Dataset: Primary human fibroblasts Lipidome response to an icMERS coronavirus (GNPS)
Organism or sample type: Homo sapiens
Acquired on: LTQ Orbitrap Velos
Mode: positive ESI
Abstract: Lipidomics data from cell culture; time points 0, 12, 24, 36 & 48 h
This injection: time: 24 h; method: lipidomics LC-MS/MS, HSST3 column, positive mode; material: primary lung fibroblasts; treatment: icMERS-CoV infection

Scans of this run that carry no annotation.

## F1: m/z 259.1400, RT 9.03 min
mz,intensity
137.1328,1
149.0730,3
175.1600,2
189.2290,1
199.1928,3
201.2568,4
203.0803,45
203.8555,2
215.1561,6
217.1237,100
226.1909,5
227.2791,6
231.1957,9
240.2169,1
241.1875,14
242.2219,5

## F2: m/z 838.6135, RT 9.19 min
mz,intensity
199.1695,2
208.0506,2
223.9514,2
500.0036,2
505.4598,2
631.7689,4
653.6736,100
654.4834,2
655.4391,2
740.7118,3
751.7202,5
753.6604,2
778.4445,2
780.5366,2
789.4492,3
798.1439,2
803.5873,2
806.5575,6
807.8356,5
820.6360,10
821.6638,10
830.1094,6

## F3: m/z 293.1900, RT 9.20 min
mz,intensity
127.1645,3
137.1664,4
147.1546,4
149.1636,5
153.1429,3
169.1679,4
171.0624,4
175.2244,4
177.1983,3
195.1480,3
199.2089,3
209.1985,35
210.2265,13
235.2354,10
237.2030,9
247.3083,19
251.3048,12
257.2776,26
261.2892,8
265.2751,7
275.2409,100
276.3369,4

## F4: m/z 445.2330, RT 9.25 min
mz,intensity
181.1392,3
197.1972,2
253.2234,2
255.2052,3
283.2484,2
313.1796,3
329.1721,2
341.0703,5
357.2810,2
369.2947,2
371.3265,5
377.2963,2
382.3629,2
385.2599,6
387.2900,4
399.2286,2
409.3494,3
413.2051,7
426.4079,4
427.2820,21
428.2918,7
429.1477,100

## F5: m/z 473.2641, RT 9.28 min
mz,intensity
253.2038,20
265.2595,16
281.2143,12
283.1879,18
341.2816,13
371.2456,19
372.2693,38
373.2485,15
387.3263,14
397.3596,11
413.3000,19
414.4832,14
415.3315,20
417.2814,18
425.4048,13
426.3604,14
428.4334,11
438.3499,11
441.3037,54
454.4586,17
455.3441,100
456.3260,50

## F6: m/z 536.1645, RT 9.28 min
mz,intensity
147.0650,3
149.0444,52
167.0550,15
221.0834,11
223.0629,11
225.0425,3
239.0939,7
281.0504,60
297.0819,1
299.0609,100
326.9642,5
341.0165,8
344.9753,21
355.0687,3
359.0276,16
399.0038,1
415.0353,45
503.1052,3

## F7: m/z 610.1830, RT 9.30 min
mz,intensity
147.0650,1
149.0443,17
167.0548,5
221.0834,25
225.0421,3
239.0939,16
266.9980,4
268.9769,1
281.0502,14
285.0087,28
299.0608,22
326.9645,1
339.0366,1
344.9750,5
355.0686,100
359.0282,1
373.0798,2
400.9835,12
415.0352,10
418.9940,7
489.0538,2

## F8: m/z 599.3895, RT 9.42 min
mz,intensity
159.0747,4
166.1656,2
184.1828,6
216.1229,60
216.9998,2
242.1645,2
298.2312,72
302.2209,32
385.3507,64
406.3964,2
411.4154,2
416.2798,51
424.4245,4
467.4407,100
468.4286,2
538.5245,7
539.4875,2
541.4520,3
555.5801,3
567.4430,3
581.4337,7
582.4228,2

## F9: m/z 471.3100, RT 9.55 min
mz,intensity
184.1839,4
284.2786,1
302.2679,7
324.2425,2
331.2471,18
371.2744,100
372.0945,2
385.2901,4
397.3091,1
411.3511,1
412.3501,2
413.4010,1
415.3086,5
424.3853,18
439.3936,1
453.3628,5
454.3734,1

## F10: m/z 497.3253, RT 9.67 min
mz,intensity
97.0647,6
116.1065,13
119.0485,9
123.0410,10
123.0797,6
123.1167,8
135.8493,5
163.0749,5
167.0205,4
167.1210,4
181.1172,5
195.0981,16
240.1969,8
251.1269,5
264.1940,15
267.2418,12
296.0521,4
361.1620,12
361.9791,4
379.2377,6
410.2193,100
437.3318,6

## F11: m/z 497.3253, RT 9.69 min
mz,intensity
236.9443,6
239.1447,5
253.1291,7
270.1898,6
283.2129,8
365.3493,11
367.2766,8
379.2949,8
395.1060,5
409.2462,7
410.2395,100
421.3384,7
423.4319,10
437.2940,22
439.3387,28
453.3613,8
461.4472,10
464.7240,9
465.3667,25
478.7274,13
479.3778,64
480.3445,27

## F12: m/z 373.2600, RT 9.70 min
mz,intensity
255.1891,2
257.1479,2
271.1907,4
287.2230,2
289.2105,3
297.2318,3
299.2958,3
300.2326,3
305.1271,3
313.2548,7
315.2825,5
316.3349,3
317.2016,29
327.2549,4
329.2664,4
337.2974,5
338.2827,2
341.2401,6
355.2338,65
356.1789,100
357.1490,5
359.3741,7

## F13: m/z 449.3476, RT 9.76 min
mz,intensity
373.3831,1
375.4216,2
376.3412,100
377.1315,2
377.9159,1
389.2527,4
390.3408,5
391.3186,7
393.2945,3
404.4019,7
413.4207,2
417.2576,4
421.3989,1
431.3586,14
432.3016,4
433.2401,2
440.7384,2

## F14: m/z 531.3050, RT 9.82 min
mz,intensity
313.1945,14
371.2446,13
376.3592,65
387.2811,32
391.3974,32
418.4513,31
419.4825,14
429.3985,18
430.2911,42
431.3061,15
443.2695,15
455.5411,20
457.4023,14
471.3205,45
473.3248,45
484.4895,13
485.3492,15
486.9701,14
495.4548,15
499.1829,49
513.2498,100
514.3549,49

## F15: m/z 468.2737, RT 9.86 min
mz,intensity
335.2942,9
336.2770,8
337.2973,11
379.3487,10
381.2704,10
384.3246,12
394.4294,8
395.3855,11
407.3659,11
408.3547,17
409.2689,6
410.3304,56
411.2326,9
412.3732,7
422.3655,17
423.3440,16
432.4988,11
433.4077,15
436.2915,18
449.4542,29
450.4059,100
451.3032,58

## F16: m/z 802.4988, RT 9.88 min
mz,intensity
361.2768,14
441.2812,14
506.4047,23
521.2675,23
605.1732,18
615.7183,21
617.9911,63
640.7580,21
657.5347,15
671.5774,21
689.4795,13
712.5487,21
717.5417,37
721.3595,32
744.7186,31
751.2889,17
756.8544,18
759.2797,22
767.4528,42
770.6084,19
784.5654,100
785.4500,63

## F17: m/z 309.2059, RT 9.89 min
mz,intensity
109.1010,6
115.0387,11
119.0489,52
121.1008,5
123.0801,7
133.1008,6
135.0801,21
137.0956,5
173.0954,7
175.1112,7
179.1059,8
193.1216,16
221.1165,34
222.1845,5
235.1320,10
249.1842,9
253.1425,31
277.1778,16
281.1165,7
291.1946,24
292.2258,5
309.2027,100

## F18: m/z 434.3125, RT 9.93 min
mz,intensity
97.0648,5
98.9838,5
115.0751,66
123.1156,6
129.0907,60
184.1688,5
210.1851,6
249.1585,15
266.1946,4
296.7151,4
301.3510,3
334.7271,16
350.2427,60
376.2585,100
377.2454,3
416.2892,88
429.8830,4
434.3128,50

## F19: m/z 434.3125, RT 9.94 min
mz,intensity
209.1766,2
210.1578,3
243.1938,2
265.2751,2
320.2685,1
323.1955,2
332.1548,1
334.0740,2
334.8405,11
337.2962,1
350.2761,3
357.3119,4
375.2917,2
376.2991,40
384.7282,3
388.3491,2
389.3564,3
398.4445,2
402.3896,4
415.0791,2
416.3109,100
417.3012,84

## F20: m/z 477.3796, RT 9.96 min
mz,intensity
102.1096,100
209.1150,98
209.9735,3
309.1999,5
364.3037,12
365.3311,3
375.3520,3
376.3112,28
377.3758,4
390.3297,25
403.3452,3
417.2858,4
419.3585,7
421.2723,2
441.3436,2
444.8028,2
445.4079,4
458.4262,4
459.3557,21
460.3981,14
468.7620,2
477.3728,18

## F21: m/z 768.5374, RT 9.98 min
mz,intensity
393.3965,17
465.3976,34
467.8299,16
513.4816,16
591.6980,17
619.4056,22
627.6500,35
687.6709,36
694.5947,19
697.5968,17
708.4795,25
710.4001,46
711.4294,18
715.6660,21
722.4841,22
724.7446,40
733.4866,50
736.5219,54
737.5680,45
750.6782,100
751.6199,87
759.9551,35

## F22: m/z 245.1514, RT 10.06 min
mz,intensity
120.9538,4
123.1306,10
135.1588,13
149.1426,18
157.0096,4
163.0936,4
175.1754,27
177.0905,8
185.0322,10
187.1144,66
188.1706,6
189.2358,32
199.1804,13
201.1072,17
203.2281,49
213.1098,6
214.1199,5
215.2220,4
217.1523,63
226.1480,4
227.1122,100
228.1556,9

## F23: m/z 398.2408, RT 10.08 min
mz,intensity
225.2129,6
240.2097,5
264.2535,6
267.1456,5
296.3187,6
310.1594,7
322.0170,8
323.2932,9
324.3546,12
325.3040,6
335.3359,25
338.1495,24
339.2602,6
340.3036,20
352.3902,11
353.2343,40
354.2880,7
362.3375,11
363.3391,35
366.2589,34
380.2931,100
381.2669,99

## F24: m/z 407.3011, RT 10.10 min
mz,intensity
185.0810,1
304.1743,6
305.1592,8
306.1800,5
307.2165,10
322.1611,1
323.2260,2
347.2970,2
349.2385,2
361.3499,1
371.2041,1
375.2703,1
376.2929,3
388.2745,1
389.3145,10
390.3040,100
390.9545,4

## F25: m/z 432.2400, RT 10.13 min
mz,intensity
209.0987,3
211.0716,2
261.2561,2
267.2161,3
318.8847,3
320.1842,2
320.9558,16
321.9738,4
322.9659,14
330.2740,3
344.1852,5
358.3871,2
369.2674,3
372.3511,2
387.2281,100
388.3691,3
390.3383,2
397.2634,3
400.3270,4
402.3377,1
414.3064,24
415.2884,39

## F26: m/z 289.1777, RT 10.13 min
mz,intensity
109.1010,2
121.1008,2
125.0956,3
135.0800,4
149.0592,23
149.0957,2
167.1060,3
177.0888,2
187.1111,2
215.1430,2
229.1207,2
229.1577,4
231.1364,3
243.1359,6
243.1733,4
253.1217,3
259.1656,100
261.1840,2
271.1318,8
271.1678,5
271.2026,2
289.1756,74

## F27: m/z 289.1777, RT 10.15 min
mz,intensity
149.1224,11
151.1445,4
163.1033,4
165.1260,3
167.1678,7
189.1885,7
201.2312,3
215.2172,6
217.2221,4
227.2591,3
231.2571,11
233.2216,9
243.2925,11
245.2821,5
247.2289,4
253.2834,4
257.2199,8
259.2075,73
260.2387,3
261.2935,16
271.2161,100
272.2542,7

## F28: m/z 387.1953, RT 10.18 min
mz,intensity
101.0596,2
105.0697,27
175.0149,12
227.0461,1
231.0774,8
275.0673,9
331.1297,100
387.1918,11

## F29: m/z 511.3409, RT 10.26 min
mz,intensity
181.2046,10
311.3070,9
327.4058,9
339.3263,12
351.3083,8
367.3996,15
375.3265,13
377.3992,12
379.3910,12
381.4181,14
399.4174,15
410.3496,32
435.4621,31
437.4637,13
451.4592,31
453.4347,73
475.4354,15
476.2307,14
479.3318,44
493.3295,100
494.5061,37
503.2599,13

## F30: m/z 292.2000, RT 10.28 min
mz,intensity
131.1314,4
152.1666,3
170.1791,7
178.1966,5
190.2352,5
208.2542,6
209.2185,11
210.0891,5
218.2054,8
221.1963,6
229.2643,4
233.2387,4
234.2979,9
236.2462,6
250.3084,5
256.1783,4
257.2079,9
260.3236,6
264.2931,8
273.3200,5
274.2571,100
275.1720,43

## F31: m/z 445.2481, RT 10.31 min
mz,intensity
216.1075,3
230.2168,3
253.1540,2
269.1795,2
313.3034,3
329.2450,2
339.3563,2
341.0406,5
357.2946,2
369.3604,2
371.2629,4
385.2413,3
386.6750,4
387.3412,4
389.2530,2
399.4189,4
409.3796,2
413.3391,6
427.3133,17
428.2805,22
429.1511,100
436.8632,2

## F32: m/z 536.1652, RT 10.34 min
mz,intensity
102.1276,2
147.0652,4
149.0445,52
167.0551,15
221.0837,10
223.0629,10
225.0423,3
239.0941,6
281.0506,60
283.0296,1
297.0818,2
299.0612,100
326.9650,5
341.0171,9
344.9756,21
355.0685,2
359.0280,15
415.0356,47
503.1057,3

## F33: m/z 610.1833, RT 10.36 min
mz,intensity
149.0443,15
167.0549,5
221.0833,26
225.0418,2
239.0939,16
266.9979,4
281.0502,13
285.0087,26
299.0607,21
326.9631,1
339.0371,1
344.9752,5
355.0685,100
359.0272,1
373.0790,2
400.9830,10
415.0350,10
418.9938,7
489.0531,2

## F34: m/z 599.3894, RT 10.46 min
mz,intensity
159.0402,3
166.0867,3
184.1313,55
202.0860,3
216.1303,53
242.1147,2
298.2034,100
302.1774,24
327.2596,1
367.2872,3
385.2880,24
416.3375,3
424.4178,1
459.3055,8
467.4018,35
499.3509,81
500.3261,2
541.4937,2
543.1918,4
567.4884,1
581.3787,5

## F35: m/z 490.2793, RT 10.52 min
mz,intensity
157.0767,5
376.3747,7
378.4059,5
387.2608,13
388.3017,16
390.3807,6
395.2710,5
413.4029,8
414.4505,13
416.4249,6
427.2585,20
430.3367,16
432.3813,18
434.3152,6
441.1998,8
447.2825,5
449.3140,6
455.3710,15
458.4401,20
472.3592,65
473.3377,100
481.4878,5

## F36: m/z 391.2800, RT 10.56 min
mz,intensity
71.1058,4
113.1125,17
149.0493,47
167.0940,10
261.1961,16
278.3241,5
279.2087,54
289.3378,30
290.2038,13
306.3305,5
307.3031,9
317.2352,5
331.2330,9
333.3244,11
335.2400,26
345.3724,5
349.3124,5
355.3051,8
359.2309,13
373.2995,82
374.3211,10
391.2750,100

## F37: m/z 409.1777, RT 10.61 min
mz,intensity
140.0578,11
235.1355,5
237.1359,4
251.1735,5
293.2329,6
306.1684,7
307.1308,11
308.1614,11
309.1970,5
321.2706,6
335.2359,7
345.3938,5
349.3006,16
351.3156,10
363.1962,10
364.2741,5
373.2196,12
374.3779,4
377.3531,16
390.2650,18
391.3091,100
392.2930,23

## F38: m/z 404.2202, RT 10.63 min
mz,intensity
123.0795,2
136.0759,1
140.1428,2
149.0595,2
154.0861,3
204.1367,2
233.1162,2
248.1029,1
251.1605,23
252.1632,4
292.2014,19
302.1850,12
320.1600,5
320.1953,5
332.1589,3
333.2388,11
334.2415,3
343.2681,1
344.2780,1
376.2585,100
378.2649,1
386.2373,2

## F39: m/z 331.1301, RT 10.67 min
mz,intensity
83.1102,7
149.1057,7
174.9818,54
181.0394,6
196.1912,4
199.1537,3
209.0634,6
227.0722,7
231.0611,46
247.1605,5
253.0250,5
255.0317,4
270.9267,4
273.2426,5
275.0895,100
275.8645,3
287.2563,3
289.2556,4
295.2709,8
299.1804,4
313.2129,52
314.2323,6

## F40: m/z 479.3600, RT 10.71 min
mz,intensity
102.1276,46
103.1309,20
104.1064,2
104.1341,2
123.0814,2
161.0358,10
163.0515,32
165.0669,4
179.0463,26
189.0307,3
193.0619,57
245.0925,4
273.0280,3
308.1961,17
313.1189,2
367.0706,9
369.1835,3
374.2425,12
391.1076,2
392.2534,27
423.1324,100
447.1689,10

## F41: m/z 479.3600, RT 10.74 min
mz,intensity
179.0417,1
367.0165,2
377.3725,1
391.1736,3
392.2692,100
393.3651,1
405.2721,1
419.3206,4
421.3438,5
423.1466,56
424.1967,4
433.3239,1
434.3163,1
435.2342,1
443.3082,1
444.3065,3
447.1875,17
460.4211,3
461.3352,18
462.2991,4
470.2210,2
470.8936,1

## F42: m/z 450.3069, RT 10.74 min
mz,intensity
97.0634,3
100.0359,3
113.0591,4
123.0800,4
135.0805,7
140.1431,3
164.1063,5
181.0970,5
184.1117,2
186.8311,3
209.1164,33
265.1781,9
292.1975,4
308.1956,65
374.2419,36
376.2599,12
377.2616,69
392.2529,100
394.1152,5
407.8600,3
432.3027,4

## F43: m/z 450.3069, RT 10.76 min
mz,intensity
265.2188,2
296.2100,2
320.2979,1
335.1327,1
349.3182,1
350.2801,2
365.2579,1
376.3524,27
377.2621,23
390.2712,3
391.2654,5
392.2722,100
393.1630,5
394.2485,3
404.4117,3
405.3685,15
415.3232,6
418.2617,6
431.3751,4
432.3649,17
433.3055,57
434.1551,2

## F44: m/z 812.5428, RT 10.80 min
mz,intensity
207.9404,21
546.2910,1
605.6401,30
626.6170,1
627.6309,100
645.6425,2
706.1047,1
714.7498,13
725.5917,33
726.3737,1
727.5247,2
748.5848,1
752.4894,1
759.5758,1
763.5500,2
768.6042,1
777.4531,2
780.6946,1
781.5531,2
794.4565,5
795.4628,5
812.5490,5

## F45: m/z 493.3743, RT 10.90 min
mz,intensity
102.1137,54
118.1228,3
261.1663,2
338.3252,4
363.2827,3
380.2761,32
381.2845,29
391.3497,2
392.2935,100
393.3034,3
405.3397,2
417.4267,2
419.3415,2
433.2393,7
435.3524,10
457.4065,2
458.4082,2
461.3183,7
463.2207,3
474.5818,3
475.3836,17
476.4263,9

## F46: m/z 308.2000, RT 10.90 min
mz,intensity
102.0912,4
123.0549,1
207.1121,55
224.1387,34
225.1225,2
234.1229,1
290.1865,4
291.1699,3
308.1962,100

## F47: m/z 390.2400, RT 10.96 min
mz,intensity
223.0884,3
288.1550,4
289.1528,8
306.1971,100
307.1644,19
332.2646,1
333.1944,4
334.2038,3
358.2089,3
362.2836,6
371.3354,1
372.2845,14
373.2541,3

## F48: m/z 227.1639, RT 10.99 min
mz,intensity
85.1193,1
95.1097,3
113.1413,1
123.1132,9
125.1431,4
127.0536,7
135.1595,2
139.0998,7
141.0809,16
153.0612,10
155.0937,8
157.1669,4
163.1734,15
167.0900,7
169.1115,12
171.1727,2
181.1872,10
182.0081,2
185.2086,2
191.2262,26
199.2318,2
209.2534,100

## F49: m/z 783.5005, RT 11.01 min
mz,intensity
374.2274,14
391.3693,7
392.2642,100
393.1458,4
397.2224,4
407.2289,4
481.4178,3
557.3733,3
569.3645,7
609.5143,5
640.9611,4
671.4410,3
681.5358,4
687.5253,3
723.4421,6
725.4216,6
740.5656,3
748.6414,5
751.5392,9
764.1193,3
765.4652,19
766.4856,7

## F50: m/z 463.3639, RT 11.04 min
mz,intensity
99.0430,2
121.1005,2
121.1527,2
123.0802,4
137.0954,3
147.1162,8
149.0596,3
161.1324,3
239.0438,3
275.0070,54
281.0459,2
305.3069,2
307.1713,2
351.0382,36
376.2586,71
406.1214,3
407.0999,100

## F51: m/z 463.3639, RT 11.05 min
mz,intensity
375.2353,1
376.2789,32
387.3456,1
389.1875,1
390.2169,1
399.2240,1
403.1351,3
405.3817,4
407.0904,100
408.2737,1
417.4088,2
419.3330,2
427.4489,3
431.2417,5
444.5328,1
445.3044,15
446.1500,19

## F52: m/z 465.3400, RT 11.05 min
mz,intensity
308.1959,65
374.2425,41
392.2529,100

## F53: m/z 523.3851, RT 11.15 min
mz,intensity
130.1597,3
131.1740,2
132.0931,100
323.2906,3
350.2917,3
392.2566,5
393.2470,6
411.4205,3
419.3539,3
421.4115,2
435.2871,3
436.3268,13
447.3113,4
449.2946,3
463.3249,10
465.4548,14
477.4739,6
485.1712,2
487.3859,4
491.4072,7
505.2466,50
506.3069,10

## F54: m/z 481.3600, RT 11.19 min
mz,intensity
249.3024,2
267.3351,2
272.2018,2
345.2258,2
363.3410,2
392.2777,28
393.2762,100
394.2933,93
395.3219,3
407.2960,1
421.1798,4
422.3571,2
423.4212,2
424.2820,2
425.3341,2
435.3114,1
445.2896,2
448.2816,1
449.2439,3
462.3945,4
463.2954,12
464.3123,2

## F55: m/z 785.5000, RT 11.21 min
mz,intensity
115.0740,6
120.9660,27
123.0804,6
125.0432,5
133.0857,16
145.0129,5
184.0728,19
199.1682,81
200.1568,5
207.9972,100
209.0020,8
227.2000,23
380.1159,7
482.3789,5
578.5208,29
600.4975,8
749.6326,5

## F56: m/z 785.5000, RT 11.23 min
mz,intensity
199.1875,23
208.0342,16
227.2898,13
392.3484,18
393.3400,42
394.3382,15
409.2738,14
578.5893,17
600.5792,44
697.5167,11
698.5360,21
708.6488,12
724.5278,15
725.4519,22
727.5309,18
749.1930,15
753.5768,23
767.4882,58
768.2150,25
768.8340,100
777.0414,66
777.7266,16

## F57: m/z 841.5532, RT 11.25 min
mz,intensity
450.3886,9
455.4135,5
473.3461,5
543.4868,4
615.7280,7
640.4258,5
651.4111,7
655.5555,6
656.7648,100
671.1720,5
718.5552,4
720.1560,10
754.7048,10
757.3743,5
797.2892,4
805.5779,4
806.6489,15
809.4540,23
810.6246,8
811.5961,7
823.7039,26
824.6810,19

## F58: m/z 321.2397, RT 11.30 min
mz,intensity
151.1592,2
221.1349,18
245.2269,3
247.2267,2
251.1299,100
251.8138,2
261.2325,1
263.2420,2
265.0928,1
279.2295,1
285.2725,1
291.2479,2
303.2357,12

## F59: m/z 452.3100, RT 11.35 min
mz,intensity
324.1988,1
350.2541,1
375.3940,1
378.3769,2
389.3545,1
390.4195,1
391.3925,1
392.3208,21
393.3401,100
394.4212,31
406.3734,2
407.3239,1
408.3672,2
416.4675,1
417.4540,3
420.3403,3
421.3839,2
433.4757,3
434.4779,16
435.3684,7
443.2444,3
443.9138,4

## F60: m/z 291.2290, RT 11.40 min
mz,intensity
149.0595,1
151.0724,10
207.1363,3
221.1505,100
291.2283,27

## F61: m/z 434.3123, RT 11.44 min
mz,intensity
95.0855,8
97.0645,4
98.9840,31
102.1277,5
106.8968,4
123.0807,4
123.1165,4
133.0850,4
139.0722,5
146.0797,3
151.0713,8
165.1015,9
166.1046,4
183.1120,4
199.1686,14
233.1506,4
266.1852,100
307.1896,7
308.1970,18
350.2424,81
376.2588,26
416.2742,5

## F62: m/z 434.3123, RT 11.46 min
mz,intensity
165.1384,7
320.9123,12
322.0055,6
322.9231,23
323.9705,4
325.0100,6
332.3004,5
349.2516,3
350.2468,100
364.3246,4
371.3093,4
374.4626,9
376.3728,10
388.3043,6
389.2348,10
392.3290,7
398.4670,7
399.3342,4
402.3620,7
416.3043,36
417.4140,27
425.7398,31

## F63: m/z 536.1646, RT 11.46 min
mz,intensity
102.1275,2
144.1378,5
147.0650,3
149.0443,52
167.0549,15
221.0834,11
223.0627,10
225.0420,4
239.0941,6
281.0502,61
299.0608,100
326.9645,5
341.0167,8
344.9749,21
355.0673,2
359.0272,16
411.0963,4
412.0984,3
415.0350,46
467.1584,3
468.1605,5
503.1062,3
